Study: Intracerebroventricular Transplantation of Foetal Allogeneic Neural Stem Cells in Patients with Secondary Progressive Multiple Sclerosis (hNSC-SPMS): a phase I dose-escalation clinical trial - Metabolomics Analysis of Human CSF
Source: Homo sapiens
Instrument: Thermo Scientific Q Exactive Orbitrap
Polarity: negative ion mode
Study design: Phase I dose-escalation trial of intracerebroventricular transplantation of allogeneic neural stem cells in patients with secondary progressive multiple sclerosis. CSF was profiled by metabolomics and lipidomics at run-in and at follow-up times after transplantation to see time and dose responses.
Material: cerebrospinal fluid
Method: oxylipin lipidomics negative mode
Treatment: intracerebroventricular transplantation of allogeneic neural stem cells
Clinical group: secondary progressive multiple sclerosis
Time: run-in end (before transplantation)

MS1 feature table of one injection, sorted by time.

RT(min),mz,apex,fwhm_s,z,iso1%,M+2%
2.17,305.9688,2.3e4,2,-,-,-
2.17,141.0546,2.3e4,49,-,-,-
2.18,307.9842,9.1e4,6,-,-,-
2.18,355.9873,6.2e4,6,-,-,-
2.18,199.0971,5.5e4,51,-,-,-
2.18,658.1582,4.3e4,104,1,50,-
2.18,375.1663,4.0e4,5,-,-,-
2.18,272.9737,2.1e4,3,-,-,-
2.18,241.1445,1.9e4,6,-,-,-
2.18,256.9336,1.9e4,3,-,-,-
2.18,397.1494,1.8e4,3,-,-,-
2.18,541.2657,6.6e4,3,-,-,-
2.18,301.9316,4.0e4,5,-,-,-
2.18,279.0308,2.2e4,4,-,-,-
2.18,256.1555,2.1e4,2,-,-,-
2.18,357.1556,1.9e4,13,-,-,-
2.18,253.1083,1.9e4,9,-,-,-
2.20,169.0861,3.6e4,47,-,-,-
2.20,267.1238,2.0e4,19,-,-,-
2.20,301.1661,2.0e4,21,-,-,-
2.21,121.0283,1.1e5,153,-,-,-
2.21,211.0972,5.2e4,13,-,-,-
2.21,225.1129,4.2e4,22,-,-,-
2.21,407.2076,3.6e4,2,-,-,-
2.21,315.1450,3.2e4,18,-,-,-
2.21,197.0815,2.5e4,38,-,-,-
2.21,422.0708,2.1e4,2,-,-,-
2.21,141.0910,2.0e4,23,-,-,-
2.22,167.0705,2.0e4,28,-,-,-
2.22,168.9885,2.4e4,16,-,-,-
2.23,275.1504,6.1e4,3,-,-,-
2.23,213.1129,5.6e4,25,-,-,-
2.23,181.0863,2.4e4,16,-,-,-
2.24,127.0388,3.5e4,6,-,-,-
2.24,255.1240,3.1e4,27,-,-,-
2.24,197.1176,2.5e4,34,-,-,-
2.24,167.1068,2.2e4,10,-,-,-
2.25,282.1325,4.3e4,2,-,-,-
2.25,283.1189,2.8e4,24,-,-,-
2.25,539.2499,8.2e4,2,1,31,-
2.25,168.0293,4.9e4,3,-,-,-
2.25,459.9989,3.4e4,1,-,-,-
2.25,333.9333,3.3e4,2,-,-,-
2.25,298.9541,3.0e4,2,-,-,-
2.25,365.9036,2.8e4,2,-,-,-
2.25,332.9349,2.3e4,1,-,-,-
2.25,359.0840,2.2e4,8,-,-,-
2.25,230.9557,2.0e4,7,-,-,-
2.25,210.9498,1.9e4,73,-,-,-
2.26,535.9966,1.9e5,2,1,40,24
2.26,277.0156,1.9e5,2,-,-,-
2.26,226.0064,1.8e5,2,-,-,-
2.26,242.0376,1.8e5,2,-,-,-
2.26,339.9558,1.4e5,3,1,12,-
2.26,287.0446,1.4e5,2,-,-,-
2.26,329.9272,1.3e5,3,1,16,39
2.26,227.0040,1.3e5,3,-,-,-
2.26,223.3751,1.2e5,1,-,-,-
2.26,343.9618,1.2e5,3,-,-,-
2.26,209.0943,7.9e4,6,-,-,-
2.26,291.0160,7.9e4,2,-,-,-
2.26,279.0126,7.6e4,3,-,-,-
2.26,296.9587,7.5e4,2,-,-,-
2.26,222.6843,6.9e4,2,-,-,-
2.26,311.0027,6.5e4,3,-,-,-
2.26,340.9646,6.3e4,3,-,-,-
2.26,485.9776,5.9e4,3,-,-,-
2.26,309.0139,5.5e4,2,-,-,-
2.26,297.9564,4.2e4,2,-,-,-
2.26,285.0033,4.2e4,3,-,-,-
2.26,207.9307,3.8e4,59,-,-,-
2.26,331.0088,3.7e4,2,-,-,-
2.26,324.9915,3.4e4,3,-,-,-
2.26,145.9297,3.2e4,9,-,-,-
2.26,342.9641,3.1e4,2,-,-,-
2.26,364.9461,3.0e4,1,-,-,-
2.26,329.1609,3.0e4,30,-,-,-
2.26,283.0862,3.0e4,2,-,-,-
2.26,572.1122,2.9e4,87,-,-,-
2.26,335.9607,2.9e4,2,-,-,-
2.26,153.0056,2.7e4,3,-,-,-
2.26,344.9606,2.7e4,1,-,-,-
2.26,267.9289,2.6e4,64,-,-,-
2.26,278.0148,2.4e4,1,-,-,-
2.26,323.9617,2.2e4,1,-,-,-
2.26,143.0338,2.1e4,30,-,-,-
2.26,113.0595,2.0e4,53,-,-,-
2.27,222.6793,9.9e4,1,-,-,-
2.27,240.0636,6.2e4,17,-,-,-
2.27,168.1021,5.0e4,83,-,-,-
2.27,594.1232,4.5e4,147,-,-,-
2.27,512.3343,4.5e4,3,-,-,-
2.27,521.0826,3.9e4,92,1,46,-
2.27,331.0710,2.4e4,2,-,-,-
2.27,127.0753,2.1e4,55,-,-,-
2.27,311.1501,1.9e4,15,-,-,-
2.27,391.0730,3.0e4,98,-,-,-
2.27,193.0499,2.2e4,6,-,-,-
2.27,122.8929,2.0e4,46,-,-,-
2.27,343.1762,1.8e4,14,-,-,-
2.28,257.1033,4.2e4,32,-,-,-
2.28,150.0009,4.4e4,2,-,-,-
2.28,447.0825,2.7e4,94,-,-,-
2.28,341.1605,2.4e4,17,-,-,-
2.28,149.0597,2.3e4,33,-,-,-
2.28,179.9355,2.1e4,38,-,-,-
2.28,299.1136,1.9e4,3,-,-,-
2.29,153.0911,4.2e4,18,-,-,-
2.29,286.9698,2.6e4,87,-,-,-
2.29,258.1711,1.8e4,2,-,-,-
2.30,171.1018,2.8e5,16,1,10,-
2.30,245.1395,3.7e4,13,-,-,-
2.30,169.0610,1.9e4,9,-,-,-
2.30,331.2238,1.8e4,2,-,-,-
2.30,216.1238,3.2e4,147,-,-,-
2.30,239.9030,2.6e4,71,-,-,-
2.31,239.0901,4.5e4,7,-,-,-
2.32,241.1808,4.1e4,148,-,-,-
2.32,156.9983,2.9e4,98,-,-,-
2.32,647.1290,2.4e4,74,-,-,-
2.32,243.0878,2.4e4,3,-,-,-
2.32,552.1488,2.1e4,81,-,-,-
2.32,395.9920,1.9e4,2,-,-,-
2.32,297.0751,1.9e5,3,-,-,-
2.32,364.0214,8.1e4,3,-,-,-
2.32,299.0720,7.6e4,3,-,-,-
2.32,150.9877,6.9e4,3,-,-,-
2.32,406.0209,5.4e4,3,-,-,-
2.32,351.1303,4.2e4,2,-,-,-
2.32,506.0367,4.0e4,3,-,-,-
2.32,259.0827,3.9e4,5,-,-,-
2.32,355.2238,3.8e4,2,-,-,-
2.32,341.0647,3.8e4,3,-,-,-
2.32,323.0542,3.6e4,3,-,-,-
2.32,329.0735,3.4e4,2,-,-,-
2.32,303.1452,3.4e4,4,-,-,-
2.32,645.1308,2.9e4,92,-,-,-
2.32,576.1160,2.8e4,2,-,-,-
2.32,261.5376,2.8e4,2,-,-,-
2.32,283.1554,2.5e4,24,-,-,-
2.32,432.0091,2.3e4,3,-,-,-
2.32,385.9635,2.3e4,2,-,-,-
2.33,361.0234,5.8e4,3,-,-,-
2.33,405.1918,5.1e4,2,-,-,-
2.33,363.0236,3.4e4,3,-,-,-
2.33,329.1761,3.1e4,2,-,-,-
2.33,389.1821,3.0e4,6,-,-,-
2.33,302.0053,2.7e4,3,-,-,-
2.33,365.0194,2.0e4,2,-,-,-
2.34,301.0058,1.3e5,4,-,-,-
2.34,282.9947,2.5e4,4,-,-,-
2.34,300.0254,6.8e4,3,-,-,-
2.34,353.0136,2.5e4,2,-,-,-
2.34,200.8804,1.9e4,78,-,-,-
2.35,206.9722,3.0e4,71,-,-,-
2.35,179.9850,2.0e4,2,-,-,-
2.36,257.1395,5.7e4,24,-,-,-
2.38,183.0040,1.6e5,5,-,-,-
2.38,407.2077,1.4e5,2,1,23,-
2.38,526.3499,1.5e5,3,1,31,-
2.38,390.0767,3.7e4,148,-,-,-
2.39,118.9255,6.4e4,4,-,-,-
2.39,548.3321,2.3e4,2,-,-,-
2.39,164.9302,2.2e4,29,-,-,-
2.39,166.0977,1.8e4,22,-,-,-
2.39,195.9800,1.8e4,2,-,-,-
2.40,567.0885,2.6e4,92,-,-,-
2.40,305.1146,2.5e4,2,-,-,-
2.40,263.0086,1.9e4,45,-,-,-
2.40,411.1580,1.7e5,4,1,26,35
2.40,428.0927,1.9e4,4,-,-,-
2.41,226.9970,3.6e4,68,-,-,-
2.41,127.0387,3.4e4,11,-,-,-
2.41,573.1092,3.3e4,96,-,-,-
2.41,236.9120,2.5e4,72,-,-,-
2.41,200.8583,2.1e4,67,-,-,-
2.41,230.9556,2.0e4,57,-,-,-
2.41,269.1396,2.8e4,27,-,-,-
2.41,178.9482,2.5e4,85,-,-,-
2.41,216.9662,2.1e4,84,-,-,-
2.41,230.9134,2.1e4,69,-,-,-
2.42,218.9820,2.0e5,143,-,-,-
2.42,377.9292,3.0e4,2,-,-,-
2.42,431.1233,2.5e4,93,-,-,-
2.42,335.9607,2.0e4,5,-,-,-
2.43,535.9967,2.8e5,2,1,38,18
2.43,226.0064,1.9e5,3,-,-,-
2.43,223.3750,1.7e5,2,1,14,-
2.43,242.0376,1.7e5,2,-,-,-
2.43,291.0160,1.3e5,2,-,-,-
2.43,243.0356,1.3e5,3,-,-,-
2.43,227.0041,1.3e5,3,-,-,-
2.43,343.9619,1.1e5,2,-,-,-
2.43,269.2124,1.0e5,150,-,-,-
2.43,277.0157,9.2e4,3,-,-,-
2.43,331.0088,8.7e4,3,-,-,-
2.43,357.0075,7.7e4,3,-,-,-
2.43,385.9616,7.3e4,2,-,-,-
2.43,287.0447,7.2e4,3,-,-,-
2.43,375.9326,6.9e4,3,-,-,-
